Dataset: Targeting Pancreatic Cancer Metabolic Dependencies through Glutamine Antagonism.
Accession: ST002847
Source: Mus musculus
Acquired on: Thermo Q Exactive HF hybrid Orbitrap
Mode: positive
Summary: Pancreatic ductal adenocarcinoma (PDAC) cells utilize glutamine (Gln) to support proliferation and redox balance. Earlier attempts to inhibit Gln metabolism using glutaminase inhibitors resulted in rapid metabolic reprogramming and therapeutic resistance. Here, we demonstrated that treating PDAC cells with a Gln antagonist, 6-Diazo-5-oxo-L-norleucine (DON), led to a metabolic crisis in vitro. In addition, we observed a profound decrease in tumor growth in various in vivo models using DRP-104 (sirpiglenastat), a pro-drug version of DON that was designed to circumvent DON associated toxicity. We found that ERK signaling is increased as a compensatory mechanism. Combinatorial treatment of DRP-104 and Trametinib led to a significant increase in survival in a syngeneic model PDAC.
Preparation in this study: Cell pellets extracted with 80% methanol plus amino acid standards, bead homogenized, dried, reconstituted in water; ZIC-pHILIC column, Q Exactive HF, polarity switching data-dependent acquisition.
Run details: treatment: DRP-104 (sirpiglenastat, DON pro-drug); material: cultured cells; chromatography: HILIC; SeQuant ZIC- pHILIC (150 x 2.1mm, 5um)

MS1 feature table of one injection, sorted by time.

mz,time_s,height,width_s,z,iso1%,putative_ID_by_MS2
214.090,707,2.6e6,58,-,-,
86.061,707,3.4e5,14,-,-,
104.071,708,1.5e6,12,-,-,
250.050,708,4.2e5,14,1,8,
568.182,708,4.2e5,11,1,21,
87.045,708,3.6e5,11,-,-,
170.042,708,3.0e5,11,-,-,
148.093,708,2.7e5,7,-,-,
148.060,711,9.2e7,13,1,6,
84.045,711,1.8e7,14,1,5,
154.074,711,6.6e6,11,-,-,
102.055,711,5.6e6,14,1,3,
136.064,711,1.7e6,10,-,-,
89.055,711,1.3e6,13,-,-,
149.058,711,4.0e5,12,-,-,
121.846,711,2.8e5,6,-,-,
148.028,713,2.7e5,11,-,-,
184.026,714,5.2e5,7,-,-,
77.968,714,2.8e5,5,-,-,
77.991,714,2.7e5,5,-,-,
184.163,715,4.9e5,14,2,40,
284.032,715,2.8e5,34,-,-,
186.123,715,2.8e5,140,-,-,
206.055,716,5.4e6,31,1,4,
222.029,716,5.3e5,18,-,-,
121.844,716,4.3e5,13,-,-,
417.141,716,3.0e5,27,-,-,
184.027,718,1.6e6,18,-,-,
184.117,718,9.0e5,5,2,28,
121.866,719,3.7e5,14,-,-,
345.104,719,3.4e5,13,-,-,
367.138,721,3.6e7,21,1,8,C10H29N2O8P2+
395.160,721,4.4e6,27,-,-,
389.120,721,1.2e6,15,1,12,C10H28N2NaO8P2+
185.070,721,1.2e6,29,-,-,
104.107,721,7.8e5,23,-,-,
121.822,721,3.5e5,9,-,-,
77.968,721,3.2e5,6,-,-,
77.991,721,3.0e5,7,-,-,
183.530,721,2.9e5,26,-,-,
98.984,723,1.3e6,33,-,-,
121.843,723,3.5e5,8,-,-,
263.053,723,2.8e5,44,-,-,
184.073,724,4.7e8,28,1,6,C5H15NO4P+
125.000,724,3.6e6,28,-,-,
86.097,724,2.2e6,30,-,-,
76.040,724,1.9e6,13,-,-,
184.666,724,4.2e5,13,-,-,
121.822,724,3.8e5,21,-,-,
121.866,724,3.6e5,15,-,-,
77.992,724,3.5e5,10,-,-,
118.061,725,2.0e7,13,1,2,
427.105,725,2.4e6,20,1,11,
301.126,725,4.6e5,12,-,-,
183.483,725,4.4e5,13,2,21,
121.845,725,3.9e5,5,-,-,
396.163,725,3.8e5,27,-,-,
77.969,725,3.6e5,5,-,-,
77.992,725,3.2e5,5,-,-,
578.224,725,2.8e5,11,-,-,
329.147,727,4.2e5,15,-,-,
121.823,727,3.1e5,11,-,-,
134.045,729,2.3e6,10,1,4,
88.040,729,8.0e5,12,-,-,
139.055,729,7.3e5,10,-,-,
216.063,729,6.6e5,12,-,-,
184.163,729,4.8e5,13,-,-,
121.843,729,3.6e5,8,-,-,
183.984,730,3.4e5,10,-,-,
121.865,730,2.7e5,4,-,-,
262.050,732,1.0e7,49,-,-,
77.968,732,3.1e5,9,-,-,
184.047,732,2.8e5,24,-,-,
184.118,733,1.6e6,9,2,13,
110.057,733,1.0e6,13,-,-,
560.077,733,5.1e5,16,1,21,
184.165,733,3.0e5,7,-,-,
106.050,734,3.0e6,13,1,3,
184.029,734,1.1e6,18,-,-,
121.845,736,3.1e5,9,-,-,
184.119,738,9.0e5,5,-,-,
399.143,742,2.7e6,12,1,12,S-adenosyl-L-methionine; C15H22N6O5S [M+H]+
205.082,746,4.7e5,11,-,-,
184.117,747,5.1e5,7,-,-,
315.058,750,8.4e6,13,1,5,
97.029,750,6.0e5,11,-,-,
212.043,751,3.3e6,11,1,2,
245.113,751,1.8e6,12,1,7,
498.123,751,3.2e5,12,1,16,
337.040,753,1.9e6,16,1,6,
192.032,758,7.8e5,16,1,5,
196.039,758,5.8e5,14,-,-,
184.119,760,3.7e5,10,-,-,
231.097,768,1.3e6,14,1,6,
187.071,771,2.8e5,13,1,6,
253.008,776,3.0e5,17,-,-,
234.077,779,5.0e6,26,1,5,
250.050,779,1.3e6,21,1,4,
97.029,787,2.7e5,17,-,-,
335.073,794,6.2e6,12,1,7,C9H20O11P+
357.055,794,2.0e6,13,1,5,
109.029,800,3.2e5,13,-,-,
283.018,800,2.8e5,22,1,7,
213.098,808,3.3e6,20,-,-,
308.090,809,2.6e6,131,-,-,
203.052,812,9.2e5,15,1,4,
243.026,812,2.7e5,12,1,6,
213.098,826,4.0e6,18,1,8,
405.008,827,2.4e6,16,1,5,Uridine 5'-diphosphate; C9H14N2O12P2 [M+H]+
584.087,827,4.8e5,16,1,15,
422.034,829,5.6e5,16,1,8,
213.098,845,3.3e6,5,-,-,
395.024,845,1.8e6,15,1,5,
417.005,845,4.9e5,17,1,6,
213.098,849,3.1e6,13,-,-,
127.039,850,3.7e5,13,1,4,
98.985,850,3.0e5,17,-,-,
283.018,852,4.2e5,14,1,5,
427.094,853,7.8e5,14,1,10,
277.102,854,5.2e5,13,1,6,
431.101,854,4.0e5,14,1,11,
242.641,859,5.9e5,17,-,-,
213.098,868,2.5e6,13,-,-,
142.948,868,3.2e5,25,-,-,
104.088,879,2.8e5,5,-,-,
104.126,880,3.6e5,6,-,-,
104.126,883,5.6e5,12,-,-,
104.088,883,3.4e5,5,-,-,
104.107,889,1.5e8,25,1,0,
105.110,889,9.7e6,25,1,2,
613.157,893,2.7e6,14,1,18,
307.082,893,1.7e6,16,-,-,
635.139,894,3.9e5,17,1,26,
307.584,894,3.1e5,15,-,-,
277.102,896,3.8e5,13,1,11,
104.127,899,4.2e5,15,-,-,
234.076,901,1.7e6,60,-,-,
556.135,901,4.8e5,13,1,18,
278.571,902,3.6e5,13,2,21,
263.087,906,8.5e5,13,1,6,
249.071,908,6.3e5,13,1,6,
375.222,908,6.1e5,14,1,15,
245.076,908,4.3e5,15,1,8,
188.115,909,3.0e6,16,2,14,
176.961,923,4.9e5,23,-,-,
213.098,927,2.9e6,82,-,-,
233.914,930,3.1e5,152,-,-,
142.938,931,4.7e5,25,-,-,
114.091,941,4.5e5,739,-,-,
90.092,967,4.2e5,43,1,3,
213.098,972,1.9e6,31,-,-,
203.150,975,1.8e6,23,1,6,
112.051,983,3.4e5,577,-,-,
142.948,984,4.4e5,211,-,-,
213.098,1006,1.9e6,16,-,-,
213.098,1022,1.7e6,51,-,-,
189.159,1025,3.8e5,19,1,5,
86.097,1051,3.8e7,38,1,7,
116.071,1071,2.0e6,30,1,4,
133.097,1071,2.0e6,30,-,-,
115.087,1071,5.0e5,26,-,-,
213.098,1077,1.3e6,8,-,-,
246.181,1091,8.7e5,21,1,6,
161.128,1095,2.9e5,26,-,-,
213.098,1102,1.5e6,12,-,-,
164.930,1104,2.9e5,108,-,-,
213.098,1121,1.5e6,13,-,-,
213.098,1135,1.6e6,15,-,-,
250.050,1135,1.1e6,117,-,-,
213.098,1146,1.6e6,10,-,-,
84.081,1157,1.3e6,27,1,4,
169.094,1157,4.2e5,23,-,-,
147.112,1158,5.3e6,27,1,5,
177.109,1158,3.1e5,24,-,-,
130.086,1159,3.6e6,27,1,4,
213.098,1159,1.9e6,46,-,-,
358.199,1159,3.6e5,20,1,11,
155.127,1162,4.9e6,28,-,-,
137.103,1162,2.9e6,28,-,-,
90.095,1162,1.3e6,27,-,-,
184.130,1215,4.3e5,30,-,-,
175.119,1217,1.8e7,34,1,7,
185.127,1221,3.5e7,33,-,-,
213.098,1222,1.8e6,42,-,-,
184.124,1223,1.5e6,32,-,-,
213.098,1275,1.6e6,16,-,-,
213.098,1295,1.6e6,10,-,-,
213.098,1307,1.6e6,18,-,-,
213.098,1364,1.7e6,49,-,-,
250.050,1365,1.2e6,214,-,-,
213.098,1389,1.6e6,18,-,-,
213.098,1397,1.5e6,5,-,-,
213.098,1405,1.6e6,10,-,-,
213.098,1412,1.6e6,8,-,-,
213.098,1421,1.5e6,8,-,-,
213.098,1431,1.5e6,14,-,-,
157.170,1432,3.7e5,115,1,6,
213.098,1447,1.5e6,18,-,-,
166.975,1475,1.3e6,44,-,-,
128.927,1475,3.8e5,8,-,-,
234.077,1477,4.2e6,278,1,5,
128.980,1477,5.8e5,7,-,-,
296.050,1477,3.0e5,40,-,-,
128.979,1479,3.5e5,7,-,-,
212.032,1483,3.1e6,39,1,4,
252.928,1483,1.3e6,23,-,-,
121.837,1483,3.3e5,11,-,-,
77.987,1483,2.9e5,7,-,-,
121.815,1483,2.8e5,21,-,-,
234.917,1484,5.0e7,24,-,-,
274.909,1484,4.5e7,23,1,2,
340.881,1484,2.3e7,21,-,-,
380.873,1484,1.4e7,20,1,2,
446.845,1484,7.8e6,20,-,-,
318.899,1484,5.1e6,21,1,2,
486.837,1484,4.0e6,20,1,5,
402.881,1484,3.5e6,20,1,5,
424.863,1484,3.1e6,20,1,3,
552.808,1484,2.9e6,17,1,5,
296.917,1484,1.6e6,24,1,4,
420.865,1484,1.5e6,20,1,5,
486.863,1484,1.4e6,20,1,5,
354.894,1484,1.3e6,20,-,-,
530.826,1484,9.0e5,19,1,7,
464.881,1484,8.8e5,20,1,6,
592.826,1484,8.4e5,17,1,10,
548.863,1484,5.9e5,20,1,13,
636.790,1484,5.6e5,19,1,9,
358.891,1484,5.6e5,21,-,-,
128.926,1484,5.3e5,7,-,-,
236.921,1484,4.5e5,22,-,-,
764.736,1484,3.9e5,19,1,14,
212.935,1484,3.9e5,23,-,-,
121.836,1484,3.7e5,5,-,-,
698.790,1484,3.6e5,19,-,-,
738.809,1484,3.6e5,15,-,-,
121.814,1484,3.3e5,7,-,-,
342.885,1484,3.0e5,20,-,-,
77.986,1484,2.9e5,7,-,-,
800.809,1484,2.7e5,17,1,20,
168.946,1486,1.9e7,27,-,-,
128.980,1486,8.8e5,19,-,-,
698.765,1486,4.4e5,15,1,7,
128.953,1488,2.2e8,28,1,1,
654.826,1488,6.1e5,20,1,9,
716.826,1488,4.2e5,17,-,-,
526.881,1488,3.7e5,20,-,-,
208.938,1490,5.7e6,26,1,1,
314.902,1490,4.1e6,20,1,2,
508.844,1490,1.2e6,20,1,7,
592.801,1490,1.2e6,17,1,7,
658.772,1490,1.1e6,16,-,-,
570.845,1490,1.0e6,20,1,11,
235.920,1490,9.1e5,23,-,-,
128.981,1490,8.4e5,11,-,-,
614.808,1490,6.5e5,17,1,7,
632.845,1490,5.1e5,20,-,-,
341.884,1490,5.0e5,21,-,-,
676.808,1490,4.5e5,20,-,-,
121.838,1490,3.2e5,14,-,-,
128.900,1490,3.0e5,10,-,-,
121.816,1490,2.9e5,12,-,-,
77.988,1490,2.9e5,6,-,-,
77.965,1490,2.8e5,8,-,-,
128.927,1491,8.1e5,14,-,-,
252.025,1491,4.2e5,36,-,-,
121.837,1491,3.1e5,9,-,-,
256.058,1496,2.8e5,44,-,-,
128.980,1501,2.9e5,19,-,-,
128.928,1502,3.4e5,7,-,-,
213.098,1534,1.3e6,31,-,-,
144.927,1540,1.6e6,16,-,-,
160.901,1549,1.9e6,44,-,-,
176.875,1560,2.7e6,28,1,1,
94.930,1560,1.3e6,28,-,-,
243.980,1560,7.2e5,24,-,-,
250.051,1561,5.2e6,63,1,6,
198.923,1561,3.3e5,24,-,-,
213.098,1579,1.5e6,29,-,-,
144.927,1582,1.3e6,32,1,1,
213.098,1603,1.7e6,26,-,-,
213.098,1609,1.7e6,19,-,-,
213.098,1668,1.8e6,60,-,-,
213.098,1691,1.9e6,19,-,-,
213.098,1714,1.9e6,12,-,-,
213.098,1751,2.0e6,27,-,-,
